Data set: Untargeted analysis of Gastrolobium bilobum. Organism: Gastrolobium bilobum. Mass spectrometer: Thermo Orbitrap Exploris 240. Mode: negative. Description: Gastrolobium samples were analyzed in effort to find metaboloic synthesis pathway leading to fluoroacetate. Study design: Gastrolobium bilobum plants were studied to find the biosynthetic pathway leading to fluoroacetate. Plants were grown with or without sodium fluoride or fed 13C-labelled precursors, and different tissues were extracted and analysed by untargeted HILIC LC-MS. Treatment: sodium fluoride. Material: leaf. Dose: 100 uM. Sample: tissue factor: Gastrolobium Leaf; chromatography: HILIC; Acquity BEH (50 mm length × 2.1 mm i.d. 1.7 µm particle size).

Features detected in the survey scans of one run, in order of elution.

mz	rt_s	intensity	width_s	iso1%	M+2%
364.286	11	8.8e4	1	-	-
271.082	11	8.7e4	1	-	-
117.929	11	8.1e4	1	-	-
183.103	11	7.4e4	1	-	-
442.354	11	6.6e4	1	-	-
166.051	11	6.5e4	1	-	-
419.203	11	6.3e4	1	-	-
273.098	11	6.2e4	1	-	-
236.142	11	6.2e4	1	-	-
397.307	11	5.9e5	1	25	-
398.328	11	4.9e5	1	-	-
433.284	11	4.3e5	1	19	35
413.301	11	2.6e5	1	25	-
298.120	11	2.2e5	1	-	-
211.098	11	2.1e5	1	-	-
285.909	11	2.0e5	3	-	-
386.283	11	1.5e5	1	42	39
280.156	11	1.3e5	1	-	-
337.214	11	1.2e5	1	-	-
142.929	11	1.2e5	4	-	-
239.903	11	1.1e5	3	-	-
446.222	11	9.6e4	1	-	-
171.066	11	9.3e4	2	-	-
136.863	11	9.2e4	4	-	-
195.103	11	8.7e4	1	-	-
441.298	11	8.4e4	1	-	-
102.932	11	7.9e4	3	-	-
422.287	11	7.2e4	2	-	-
359.172	11	6.9e4	1	-	-
434.305	11	6.1e4	1	-	-
425.253	11	5.6e4	1	-	-
158.976	11	5.1e4	3	-	-
460.303	11	5.3e5	1	26	-
427.282	11	3.2e5	1	30	-
420.289	11	3.0e5	2	-	-
325.166	11	2.4e5	1	23	-
564.006	11	2.2e5	1	27	51
353.161	11	1.7e5	1	19	-
152.035	11	1.4e5	1	-	-
432.271	11	1.3e5	1	-	-
